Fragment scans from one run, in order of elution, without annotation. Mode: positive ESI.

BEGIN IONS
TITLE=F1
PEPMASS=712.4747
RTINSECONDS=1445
712.4747 100
227.2014 4
309.2794 4
307.2637 3
678.4611 2
710.5225 2
END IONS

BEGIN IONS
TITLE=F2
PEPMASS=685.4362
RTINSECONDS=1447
685.4358 100
END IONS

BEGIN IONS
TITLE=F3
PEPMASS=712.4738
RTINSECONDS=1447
712.4729 100
227.2006 4
309.2780 2
137.0688 2
307.2627 2
710.5206 1
END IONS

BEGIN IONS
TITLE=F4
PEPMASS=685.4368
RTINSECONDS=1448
685.4370 100
END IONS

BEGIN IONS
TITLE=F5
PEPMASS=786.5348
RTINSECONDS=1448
124.0874 100
122.0969 48
327.0786 22
607.3916 13
663.4542 13
551.3282 9
664.4570 8
123.0996 6
125.0907 6
731.6307 6
383.1406 5
608.3942 5
251.0473 5
328.0827 4
END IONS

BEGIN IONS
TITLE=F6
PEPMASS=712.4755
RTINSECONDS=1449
712.4754 100
227.2015 2
307.2653 2
137.0700 2
END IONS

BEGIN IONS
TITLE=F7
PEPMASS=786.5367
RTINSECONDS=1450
124.0873 100
122.0969 43
327.0788 19
607.3926 13
663.4545 12
731.6292 10
125.0909 6
551.3301 5
608.3959 5
664.4579 5
123.0996 5
383.1422 4
328.0820 4
251.0465 4
727.5984 3
END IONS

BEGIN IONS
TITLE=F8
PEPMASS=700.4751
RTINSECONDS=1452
700.4749 100
137.0689 21
698.4591 7
587.5006 6
END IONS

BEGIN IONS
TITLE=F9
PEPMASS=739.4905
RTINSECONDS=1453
739.4907 100
737.5784 12
737.6411 9
679.5974 8
96.0818 4
680.6017 3
END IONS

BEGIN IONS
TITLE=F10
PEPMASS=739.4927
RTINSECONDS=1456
739.4910 100
737.6414 11
737.5789 9
679.5996 8
96.0812 5
227.2019 4
680.6061 3
116.0716 3
END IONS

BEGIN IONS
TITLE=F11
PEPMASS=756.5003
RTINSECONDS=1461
756.5005 100
755.6276 17
756.6305 9
END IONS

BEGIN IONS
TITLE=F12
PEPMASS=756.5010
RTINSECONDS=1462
756.5002 100
755.6259 10
756.6314 7
END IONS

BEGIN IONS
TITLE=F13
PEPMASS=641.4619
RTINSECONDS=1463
641.4598 100
639.4086 7
END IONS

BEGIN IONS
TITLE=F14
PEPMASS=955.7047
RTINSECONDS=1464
955.7057 100
END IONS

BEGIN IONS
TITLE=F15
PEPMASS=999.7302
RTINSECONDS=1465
999.7320 100
END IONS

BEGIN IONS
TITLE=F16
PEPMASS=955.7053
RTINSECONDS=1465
955.7043 100
END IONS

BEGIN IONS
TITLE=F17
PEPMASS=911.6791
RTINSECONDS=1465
911.6790 100
END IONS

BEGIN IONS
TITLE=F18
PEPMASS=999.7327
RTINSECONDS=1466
999.7294 100
END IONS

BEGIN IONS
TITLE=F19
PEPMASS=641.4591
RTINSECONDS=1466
641.4592 100
639.4077 5
END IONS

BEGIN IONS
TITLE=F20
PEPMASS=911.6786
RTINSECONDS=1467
911.6791 100
END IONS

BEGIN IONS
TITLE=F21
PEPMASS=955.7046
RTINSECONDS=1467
955.7042 100
END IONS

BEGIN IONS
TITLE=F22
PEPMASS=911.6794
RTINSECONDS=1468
911.6789 100
END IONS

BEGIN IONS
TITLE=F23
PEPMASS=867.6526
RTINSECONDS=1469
867.6520 100
END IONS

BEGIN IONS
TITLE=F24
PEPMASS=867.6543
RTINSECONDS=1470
867.6536 100
END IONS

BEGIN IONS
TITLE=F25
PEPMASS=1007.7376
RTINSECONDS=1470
1007.7366 100
END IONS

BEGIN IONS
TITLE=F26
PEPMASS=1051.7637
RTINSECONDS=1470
1051.7626 100
END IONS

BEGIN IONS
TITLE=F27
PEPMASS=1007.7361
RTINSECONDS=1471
1007.7360 100
END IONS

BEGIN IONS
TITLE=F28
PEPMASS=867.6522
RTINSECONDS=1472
867.6527 100
END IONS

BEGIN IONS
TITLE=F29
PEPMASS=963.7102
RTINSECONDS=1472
963.7107 100
END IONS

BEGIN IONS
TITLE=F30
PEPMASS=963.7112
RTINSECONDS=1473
963.7098 100
END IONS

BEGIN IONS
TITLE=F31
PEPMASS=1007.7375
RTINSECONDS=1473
1007.7368 100
END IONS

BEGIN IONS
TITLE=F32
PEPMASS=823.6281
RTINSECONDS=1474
823.6271 100
767.6282 4
763.5947 3
END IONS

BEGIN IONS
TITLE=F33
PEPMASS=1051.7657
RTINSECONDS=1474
1051.7628 100
END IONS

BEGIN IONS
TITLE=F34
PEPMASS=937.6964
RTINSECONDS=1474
937.6934 100
935.6582 3
END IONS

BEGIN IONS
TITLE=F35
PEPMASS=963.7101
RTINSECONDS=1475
963.7099 100
683.4698 1
END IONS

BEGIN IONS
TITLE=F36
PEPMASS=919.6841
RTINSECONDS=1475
919.6841 100
END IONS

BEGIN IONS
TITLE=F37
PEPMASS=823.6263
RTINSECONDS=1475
823.6261 100
767.6299 2
END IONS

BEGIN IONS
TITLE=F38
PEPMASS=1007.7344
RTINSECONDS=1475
1007.7366 100
END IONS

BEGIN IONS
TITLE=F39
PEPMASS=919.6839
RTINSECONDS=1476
919.6838 100
END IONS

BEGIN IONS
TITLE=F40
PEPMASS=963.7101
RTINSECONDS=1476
963.7104 100
END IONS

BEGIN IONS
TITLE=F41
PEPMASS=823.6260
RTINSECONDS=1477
823.6257 100
767.6270 2
763.5930 2
END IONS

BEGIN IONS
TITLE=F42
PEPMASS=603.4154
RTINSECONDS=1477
603.4149 100
END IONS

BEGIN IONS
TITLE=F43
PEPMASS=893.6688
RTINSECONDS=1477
893.6688 100
END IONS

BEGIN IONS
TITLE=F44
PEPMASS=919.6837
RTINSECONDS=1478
919.6836 100
END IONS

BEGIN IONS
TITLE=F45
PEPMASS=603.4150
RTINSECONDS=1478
603.4159 100
END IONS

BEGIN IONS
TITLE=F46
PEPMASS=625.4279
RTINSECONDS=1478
625.4287 100
622.9310 2
END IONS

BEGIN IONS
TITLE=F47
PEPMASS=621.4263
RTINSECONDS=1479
621.4266 100
619.4410 4
309.2793 3
END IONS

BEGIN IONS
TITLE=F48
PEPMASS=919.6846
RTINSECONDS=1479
919.6844 100
END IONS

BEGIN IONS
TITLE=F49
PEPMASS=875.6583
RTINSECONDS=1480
875.6586 100
END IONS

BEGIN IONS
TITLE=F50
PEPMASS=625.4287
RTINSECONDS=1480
625.4291 100
622.9319 1
END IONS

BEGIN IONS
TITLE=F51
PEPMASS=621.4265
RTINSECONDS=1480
621.4268 100
619.4407 4
309.2812 2
END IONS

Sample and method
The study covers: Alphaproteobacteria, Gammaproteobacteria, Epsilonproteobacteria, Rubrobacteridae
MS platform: maXis
Material: bacterial cells
Extract: acetone extract of biomass
Method: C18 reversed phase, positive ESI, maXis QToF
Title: A metabolomics toolbox to assess and compare the metabolic potential of unexplored recalcitrant bacteria
Accession: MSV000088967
